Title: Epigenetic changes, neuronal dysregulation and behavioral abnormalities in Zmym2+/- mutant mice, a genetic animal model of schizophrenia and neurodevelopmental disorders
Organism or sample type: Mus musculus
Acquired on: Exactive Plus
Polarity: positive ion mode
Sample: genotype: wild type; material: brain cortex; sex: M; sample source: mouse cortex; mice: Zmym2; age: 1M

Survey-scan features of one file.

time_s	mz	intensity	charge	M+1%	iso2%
489	900.561	9.5e4	-	-	-
489	350.892	9.3e4	-	-	-
490	374.303	8.6e4	-	-	-
490	833.516	7.5e4	-	-	-
490	718.538	3.0e5	1	44	14
491	514.483	1.0e5	1	32	-
491	722.554	3.7e5	-	-	-
491	700.572	1.8e5	1	45	-
491	764.565	2.9e5	-	-	-
491	252.045	8.4e4	-	-	-
492	723.558	1.8e5	1	41	-
492	742.583	1.9e5	1	51	-
492	765.568	1.4e5	1	31	-
493	827.539	1.4e5	-	-	-
493	455.409	1.0e5	-	-	-
493	784.488	9.1e4	-	-	-
493	746.577	9.1e4	1	58	-
493	626.215	1.1e5	-	-	-
493	627.216	7.6e4	1	57	-
494	826.536	2.7e5	-	-	-
494	394.295	1.1e5	-	-	-
494	882.528	5.1e5	-	-	-
494	714.506	8.2e4	1	66	-
495	858.475	8.4e4	-	-	-
495	372.746	3.9e5	2	42	-
495	790.490	3.3e5	1	45	-
495	725.512	1.6e5	2	90	-
495	717.529	8.6e4	2	113	-
495	744.494	1.7e5	-	-	-
495	850.457	8.1e4	-	-	-
495	875.469	8.2e4	-	-	-
495	437.725	7.3e4	-	-	-
496	868.528	2.0e5	1	54	25
496	729.020	1.6e5	-	-	-
496	807.480	9.7e4	-	-	-
496	863.514	8.2e4	-	-	-
496	796.507	5.3e5	1	50	17
496	710.549	2.4e5	1	22	-
496	859.510	1.1e5	-	-	-
496	887.512	1.1e5	1	59	-
496	745.497	9.4e4	-	-	-
496	786.478	7.9e4	-	-	-
496	760.489	7.5e4	-	-	-
496	734.570	1.6e5	1	54	-
496	764.591	1.5e5	1	56	-
496	386.326	1.1e5	-	-	-
496	921.480	1.1e5	-	-	-
496	776.580	8.0e4	-	-	-
496	316.053	7.7e4	-	-	-
496	803.539	2.9e5	-	-	-
496	422.325	1.3e5	-	-	-
496	716.228	1.0e5	-	-	-
497	792.553	6.3e5	1	59	16
497	623.504	4.2e5	1	42	17
497	858.507	1.9e5	-	-	-
497	905.514	1.6e5	1	58	-
497	985.528	8.0e4	-	-	-
497	883.531	3.3e5	1	42	15
497	796.931	1.2e5	-	-	-
497	775.953	1.1e5	-	-	-
497	765.943	1.0e5	-	-	-
497	814.901	8.9e4	-	-	-
497	573.406	7.9e4	-	-	-
497	802.535	5.0e5	-	-	-
497	793.421	4.2e5	1	18	-
497	784.937	3.0e5	1	43	-
497	795.927	2.9e5	2	59	-
497	793.923	1.9e5	-	-	-
497	807.421	1.1e5	-	-	-
497	750.507	1.0e5	-	-	-
497	535.434	9.4e4	-	-	-
497	810.533	7.8e4	-	-	-
497	835.407	7.3e4	2	121	-
498	274.092	1.3e5	-	-	-
498	752.519	7.6e4	-	-	-
498	803.909	1.6e5	2	98	-
498	521.397	7.9e4	-	-	-
498	785.438	2.5e5	2	51	-
498	764.940	1.3e5	2	138	-
498	787.527	9.2e4	-	-	-
498	706.577	8.7e4	-	-	-
498	792.919	4.4e5	-	-	-
498	692.919	2.2e5	2	92	-
499	369.352	2.3e5	1	28	-
499	317.324	1.6e5	-	-	-
499	553.423	1.3e5	1	30	-
499	806.918	1.2e5	-	-	-
499	371.264	1.2e5	-	-	-
499	744.554	3.9e5	-	-	-
499	370.388	2.2e5	-	-	-
499	744.598	5.4e5	1	49	13
499	547.399	1.4e5	-	-	-
499	492.441	8.0e4	-	-	-
499	824.555	3.7e5	1	51	-
499	736.583	1.1e5	-	-	-
499	862.503	1.0e5	-	-	-
500	745.557	2.1e5	1	38	-
500	766.581	1.3e5	-	-	-
500	493.423	1.3e5	-	-	-
500	961.528	1.3e5	1	74	-
